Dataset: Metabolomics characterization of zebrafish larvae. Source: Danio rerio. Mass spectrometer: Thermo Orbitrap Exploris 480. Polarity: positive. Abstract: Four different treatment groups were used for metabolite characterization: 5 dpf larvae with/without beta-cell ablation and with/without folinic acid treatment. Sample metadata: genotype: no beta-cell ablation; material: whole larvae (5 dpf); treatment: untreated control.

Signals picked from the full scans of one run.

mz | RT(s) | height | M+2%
709.786 | 551 | 2.7e5 | -
224.898 | 551 | 2.6e5 | -
835.744 | 551 | 2.5e5 | -
511.833 | 551 | 2.4e5 | -
388.861 | 551 | 2.4e5 | -
807.764 | 551 | 2.3e5 | -
768.735 | 551 | 2.3e5 | -
410.804 | 551 | 2.2e5 | -
654.744 | 551 | 2.2e5 | -
707.787 | 551 | 2.2e5 | -
786.757 | 551 | 2.1e5 | -
670.759 | 551 | 2.1e5 | -
737.763 | 551 | 2.1e5 | -
805.764 | 551 | 2.0e5 | -
850.697 | 551 | 2.0e5 | -
360.812 | 551 | 2.0e5 | -
646.793 | 551 | 1.8e5 | -
664.791 | 551 | 1.8e5 | -
598.833 | 551 | 1.7e5 | -
743.786 | 551 | 1.7e5 | -
662.794 | 551 | 1.7e5 | -
697.282 | 551 | 1.7e5 | -
836.737 | 551 | 1.6e5 | -
860.736 | 551 | 1.6e5 | -
604.760 | 551 | 1.6e5 | -
221.897 | 551 | 1.6e5 | -
294.880 | 551 | 1.6e5 | -
376.826 | 551 | 1.5e5 | -
236.903 | 551 | 1.5e5 | -
762.764 | 551 | 1.5e5 | -
844.744 | 551 | 1.5e5 | -
716.746 | 551 | 1.5e5 | -
595.795 | 551 | 1.4e5 | -
500.856 | 551 | 1.4e5 | -
329.966 | 551 | 1.4e5 | -
696.285 | 551 | 1.4e5 | -
513.831 | 551 | 1.4e5 | -
842.754 | 551 | 1.4e5 | -
791.777 | 551 | 1.4e5 | -
312.827 | 551 | 1.3e5 | -
865.761 | 551 | 1.3e5 | -
684.789 | 551 | 1.3e5 | -
554.768 | 551 | 1.2e5 | -
864.761 | 551 | 1.2e5 | -
178.879 | 551 | 1.2e5 | -
715.748 | 551 | 1.2e5 | -
132.214 | 551 | 1.2e5 | -
602.792 | 551 | 1.2e5 | -
877.727 | 551 | 1.1e5 | -
472.823 | 551 | 1.1e5 | -
735.778 | 551 | 1.1e5 | -
752.763 | 551 | 1.1e5 | -
584.780 | 551 | 1.0e5 | -
80.756 | 551 | 1.0e5 | -
802.755 | 551 | 1.0e5 | -
82.053 | 551 | 1.0e5 | -
784.767 | 551 | 1.0e5 | -
801.752 | 551 | 9.9e4 | -
689.277 | 551 | 9.5e4 | -
853.726 | 551 | 8.5e4 | -
556.766 | 551 | 8.5e4 | -
84.911 | 551 | 8.3e4 | -
786.269 | 551 | 8.0e4 | -
552.810 | 551 | 7.6e4 | -
301.863 | 551 | 7.2e4 | -
136.947 | 552 | 6.3e5 | -
79.990 | 552 | 3.7e5 | -
688.775 | 552 | 2.4e5 | -
96.925 | 552 | 2.0e5 | -
182.964 | 552 | 1.4e5 | -
123.928 | 552 | 1.2e5 | -
112.896 | 552 | 1.0e5 | -
305.870 | 552 | 2.0e5 | -
318.854 | 552 | 1.4e5 | -
800.714 | 552 | 1.2e5 | -
378.918 | 552 | 1.1e5 | -
214.850 | 553 | 3.0e5 | -
689.772 | 553 | 2.9e5 | -
687.790 | 553 | 1.1e5 | -
179.064 | 554 | 9.2e4 | -
109.917 | 554 | 7.2e5 | -
596.836 | 554 | 2.9e5 | -
111.915 | 554 | 1.9e5 | -
752.721 | 554 | 1.8e5 | -
282.980 | 554 | 1.4e5 | -
682.762 | 554 | 1.1e5 | -
458.789 | 554 | 1.1e5 | -
748.762 | 554 | 1.1e5 | -
669.762 | 554 | 8.7e4 | -
310.829 | 555 | 3.1e5 | -
278.866 | 555 | 1.5e5 | -
234.893 | 555 | 1.2e5 | -
532.825 | 555 | 1.1e5 | -
274.852 | 555 | 1.0e5 | -
598.834 | 555 | 9.6e4 | -
180.872 | 556 | 1.9e5 | -
278.952 | 556 | 1.8e5 | -
392.907 | 556 | 1.8e5 | -
681.765 | 556 | 1.2e5 | -
849.699 | 556 | 1.0e5 | -
250.808 | 556 | 9.9e4 | -
694.813 | 556 | 8.7e4 | -
181.970 | 556 | 8.1e4 | -
96.928 | 556 | 4.8e5 | -
294.930 | 556 | 2.2e5 | -
136.949 | 556 | 1.1e5 | -
348.785 | 556 | 1.1e5 | -
138.919 | 557 | 9.2e4 | -
100.063 | 558 | 3.0e5 | -
140.082 | 558 | 1.0e5 | -
72.068 | 558 | 9.1e4 | -
86.060 | 558 | 8.4e4 | -
85.076 | 559 | 5.9e5 | -
74.060 | 559 | 2.3e5 | -
99.055 | 559 | 1.7e5 | -
250.153 | 560 | 4.7e5 | -
330.819 | 560 | 1.3e5 | -
249.150 | 561 | 8.2e4 | -
212.197 | 562 | 5.3e5 | -
120.966 | 562 | 7.7e5 | -
356.855 | 562 | 2.4e5 | -
454.833 | 562 | 1.3e5 | -
288.889 | 562 | 1.2e5 | -
314.845 | 562 | 9.4e4 | -
358.854 | 562 | 8.0e4 | -
274.910 | 563 | 4.7e5 | -
276.908 | 563 | 1.1e5 | -
260.894 | 563 | 1.1e5 | -
594.878 | 563 | 1.0e5 | -
580.861 | 563 | 8.2e4 | -
204.928 | 564 | 7.5e5 | -
156.042 | 564 | 4.8e5 | -
340.882 | 564 | 3.6e5 | -
496.901 | 564 | 3.5e5 | 27
162.899 | 564 | 3.1e5 | -
196.878 | 564 | 3.0e5 | -
482.885 | 564 | 1.7e5 | -
438.859 | 564 | 1.3e5 | -
262.970 | 564 | 1.0e5 | -
211.194 | 564 | 9.5e4 | -
298.871 | 564 | 8.5e4 | -
326.866 | 564 | 8.1e4 | -
480.927 | 564 | 6.4e5 | 20
258.936 | 564 | 5.2e5 | -
384.908 | 564 | 3.4e5 | -
466.911 | 564 | 2.8e5 | -
164.992 | 564 | 2.3e5 | -
158.922 | 564 | 2.2e5 | -
578.904 | 564 | 1.9e5 | -
422.885 | 564 | 1.8e5 | -
548.913 | 564 | 1.5e5 | -
246.996 | 564 | 1.4e5 | -
206.926 | 564 | 1.3e5 | -
310.892 | 564 | 1.3e5 | -
282.897 | 564 | 1.2e5 | -
504.888 | 564 | 1.1e5 | -
216.015 | 564 | 1.1e5 | -
272.915 | 564 | 1.1e5 | -
293.054 | 564 | 1.0e5 | -
564.887 | 564 | 1.0e5 | -
244.920 | 564 | 9.4e4 | -
260.934 | 564 | 9.3e4 | -
520.862 | 564 | 8.5e4 | -
602.865 | 564 | 8.3e4 | -
234.179 | 564 | 8.0e4 | -
660.907 | 564 | 7.8e4 | -
78.956 | 565 | 5.7e5 | -
324.908 | 565 | 5.2e5 | -
368.934 | 565 | 4.6e5 | 13
562.930 | 565 | 3.2e5 | 23
103.951 | 565 | 1.9e5 | -
106.951 | 565 | 1.9e5 | -
122.964 | 565 | 1.8e5 | -
586.891 | 565 | 1.1e5 | -
180.904 | 566 | 3.3e5 | -
406.911 | 566 | 2.7e5 | -
488.914 | 566 | 1.8e5 | -
556.901 | 566 | 7.5e4 | -
546.956 | 567 | 7.7e5 | 13
628.959 | 567 | 4.1e5 | -
450.937 | 567 | 3.8e5 | 17
532.940 | 567 | 2.8e5 | 16
570.917 | 567 | 1.8e5 | -
614.943 | 567 | 1.7e5 | -
262.907 | 567 | 1.6e5 | -
644.933 | 567 | 1.4e5 | -
652.920 | 567 | 1.3e5 | -
348.926 | 567 | 8.1e4 | -
726.937 | 567 | 7.9e4 | -
710.962 | 567 | 1.7e5 | -
696.947 | 567 | 1.2e5 | -
344.910 | 567 | 8.7e4 | -
188.954 | 568 | 7.3e5 | -
516.966 | 568 | 6.2e5 | -
390.937 | 568 | 5.8e5 | -
554.943 | 568 | 3.9e5 | -
256.941 | 568 | 3.1e5 | -
294.918 | 568 | 2.4e5 | -
146.926 | 568 | 1.5e5 | -
338.944 | 568 | 1.2e5 | -
328.997 | 568 | 1.1e5 | -
149.018 | 569 | 4.2e5 | -
472.940 | 569 | 3.6e5 | -
278.944 | 569 | 3.4e5 | -
212.972 | 569 | 3.2e5 | -
87.977 | 569 | 3.0e5 | -
246.933 | 569 | 2.6e5 | -
680.973 | 569 | 2.5e5 | -
360.947 | 569 | 2.4e5 | -
200.041 | 569 | 1.9e5 | -
228.946 | 569 | 1.8e5 | -
568.978 | 569 | 1.5e5 | -
622.929 | 569 | 1.4e5 | -
247.004 | 569 | 1.3e5 | -
420.947 | 569 | 1.2e5 | -
376.921 | 569 | 1.1e5 | -
502.951 | 569 | 1.0e5 | -
458.924 | 569 | 1.0e5 | -
294.000 | 569 | 9.7e4 | -
844.979 | 569 | 8.3e4 | -
518.966 | 569 | 8.2e4 | -
251.983 | 569 | 8.0e4 | -
612.985 | 569 | 7.4e5 | 11
164.930 | 569 | 6.4e5 | -
240.967 | 569 | 5.0e5 | -
694.988 | 569 | 4.0e5 | 12
598.969 | 569 | 3.3e5 | -
142.948 | 569 | 2.8e5 | -
313.025 | 569 | 2.8e5 | -
636.946 | 569 | 2.4e5 | -
843.020 | 569 | 2.3e5 | -
776.991 | 569 | 2.3e5 | -
178.059 | 569 | 2.2e5 | -
262.982 | 569 | 1.8e5 | -
858.993 | 569 | 1.8e5 | -
91.972 | 569 | 1.6e5 | -
344.984 | 569 | 1.5e5 | -
146.019 | 569 | 1.2e5 | -
519.981 | 569 | 1.2e5 | -
496.959 | 569 | 1.0e5 | -
792.965 | 569 | 1.0e5 | -
584.952 | 569 | 8.9e4 | -
77.969 | 569 | 8.0e4 | -
679.014 | 570 | 8.0e5 | -
456.966 | 570 | 7.5e5 | -
582.995 | 570 | 6.8e5 | -
538.969 | 570 | 6.7e5 | -
620.972 | 570 | 4.4e5 | -
761.017 | 570 | 4.1e5 | -
702.975 | 570 | 2.7e5 | -
231.022 | 570 | 2.7e5 | -
747.001 | 570 | 2.6e5 | -
524.953 | 570 | 2.5e5 | -
606.957 | 570 | 2.1e5 | -
442.950 | 570 | 1.9e5 | -
829.004 | 570 | 1.9e5 | -
332.952 | 570 | 1.8e5 | -
718.948 | 570 | 1.6e5 | -
650.982 | 570 | 1.5e5 | -
228.983 | 570 | 1.4e5 | -
540.927 | 570 | 1.3e5 | -
575.977 | 570 | 1.3e5 | -
762.976 | 570 | 1.3e5 | -
800.952 | 570 | 1.3e5 | -
567.990 | 570 | 1.2e5 | -
732.984 | 570 | 1.1e5 | -
534.976 | 570 | 1.1e5 | -
395.028 | 570 | 1.0e5 | -
517.970 | 570 | 9.8e4 | -
704.933 | 570 | 9.5e4 | -
560.982 | 570 | 8.9e4 | -
786.937 | 570 | 8.9e4 | -
527.967 | 570 | 7.9e4 | -
666.955 | 570 | 7.9e4 | -
616.979 | 570 | 7.7e4 | -
664.998 | 571 | 4.6e5 | -
404.973 | 571 | 2.1e5 | -
486.977 | 571 | 2.0e5 | -
322.970 | 571 | 1.7e5 | -
784.978 | 571 | 1.7e5 | -
526.988 | 571 | 1.5e5 | -
328.936 | 571 | 1.5e5 | -
688.960 | 571 | 1.4e5 | -
770.963 | 571 | 1.2e5 | -
477.031 | 571 | 9.1e4 | -
882.957 | 571 | 8.7e4 | -
866.981 | 571 | 8.6e4 | -
601.984 | 571 | 7.9e4 | -
309.937 | 571 | 7.4e4 | -
78.956 | 571 | 2.4e5 | -
516.988 | 571 | 1.2e5 | -
227.991 | 571 | 1.0e5 | -
250.949 | 574 | 2.9e5 | -
104.997 | 574 | 1.3e5 | -
180.978 | 574 | 1.1e5 | -
414.955 | 574 | 8.6e4 | -
187.126 | 575 | 7.6e4 | -
197.103 | 575 | 2.2e5 | -
215.079 | 575 | 2.0e5 | -
266.923 | 575 | 1.8e5 | -
199.105 | 575 | 1.0e5 | -
255.098 | 576 | 3.7e5 | -
78.956 | 576 | 3.1e5 | -
114.066 | 577 | 6.4e5 | -
151.109 | 581 | 3.5e5 | -
94.930 | 582 | 1.8e5 | -
85.076 | 585 | 7.2e5 | -
101.071 | 585 | 2.3e5 | -
176.875 | 585 | 1.4e5 | -
196.878 | 585 | 8.9e4 | -
174.896 | 585 | 8.0e4 | -
119.082 | 586 | 9.2e4 | -
128.118 | 586 | 8.3e4 | -
114.066 | 586 | 5.2e5 | -
266.160 | 587 | 7.4e4 | -
114.066 | 592 | 5.4e5 | -
85.076 | 594 | 7.2e5 | -
118.086 | 594 | 3.6e5 | -
111.055 | 596 | 9.8e4 | -
114.066 | 597 | 5.4e5 | -
265.112 | 597 | 3.4e5 | 5
85.076 | 598 | 6.6e5 | -
124.087 | 604 | 7.9e5 | -
85.076 | 604 | 7.7e5 | -
114.066 | 607 | 5.6e5 | -
103.087 | 613 | 2.8e5 | -
118.086 | 617 | 4.3e5 | -
170.146 | 617 | 2.2e5 | -
114.066 | 618 | 5.8e5 | -
179.128 | 619 | 4.6e5 | -
124.087 | 622 | 8.1e5 | -
114.066 | 624 | 5.6e5 | -
95.115 | 625 | 4.1e5 | -
77.091 | 625 | 3.9e5 | -
220.647 | 627 | 1.6e5 | -
114.066 | 630 | 5.8e5 | -
77.091 | 630 | 4.4e5 | -
114.066 | 634 | 6.0e5 | -
87.092 | 634 | 2.5e5 | -
100.063 | 634 | 1.7e5 | -
81.045 | 634 | 4.2e5 | -
102.055 | 634 | 7.3e4 | -
369.250 | 636 | 5.8e5 | -
508.003 | 636 | 2.0e5 | -
227.655 | 636 | 1.5e5 | -
89.107 | 637 | 8.1e5 | -
81.045 | 637 | 4.9e5 | -
279.686 | 637 | 1.2e5 | -
272.018 | 638 | 5.5e5 | -
177.123 | 638 | 5.5e5 | -
130.086 | 638 | 4.6e5 | -
137.103 | 638 | 4.5e5 | -
154.124 | 638 | 4.5e5 | -
133.097 | 638 | 3.4e5 | -
161.128 | 638 | 2.1e5 | -
399.145 | 638 | 2.0e5 | -
90.095 | 638 | 1.7e5 | -
104.107 | 638 | 1.6e5 | -
190.013 | 638 | 9.2e4 | -
99.092 | 638 | 8.0e4 | -
154.130 | 638 | 7.7e4 | -
204.134 | 639 | 2.3e5 | -
84.081 | 639 | 1.9e5 | -
116.071 | 639 | 1.6e5 | -
367.056 | 639 | 8.6e4 | -
102.091 | 639 | 1.9e5 | -
108.105 | 639 | 1.4e5 | -
81.045 | 640 | 5.5e5 | -
200.185 | 640 | 9.0e4 | -
274.013 | 641 | 2.1e5 | -
186.058 | 641 | 1.0e5 | -
190.144 | 641 | 7.6e4 | -
94.111 | 642 | 9.8e4 | -
114.066 | 643 | 5.7e5 | -
199.200 | 643 | 1.9e5 | -
252.109 | 643 | 1.4e5 | -
175.144 | 643 | 7.7e4 | -
199.132 | 643 | 7.3e4 | -
82.053 | 644 | 1.4e5 | -
325.161 | 644 | 1.2e5 | -
144.113 | 644 | 7.4e4 | -
181.170 | 646 | 7.6e4 | -
182.173 | 647 | 3.1e5 | -
198.190 | 647 | 2.9e5 | -
197.101 | 647 | 1.1e5 | -
176.116 | 647 | 8.5e4 | -
487.214 | 647 | 7.5e4 | -
114.066 | 648 | 4.8e5 | -
130.098 | 648 | 3.9e5 | -
184.124 | 648 | 1.7e5 | -
127.098 | 648 | 9.6e4 | -
138.105 | 648 | 8.2e4 | -
81.045 | 651 | 6.3e5 | -
90.091 | 651 | 1.1e5 | -
100.076 | 651 | 7.3e4 | -
172.153 | 651 | 1.4e5 | -
189.173 | 651 | 9.2e4 | -
82.053 | 653 | 1.4e5 | -
89.107 | 654 | 7.7e5 | -
255.098 | 654 | 8.9e4 | -
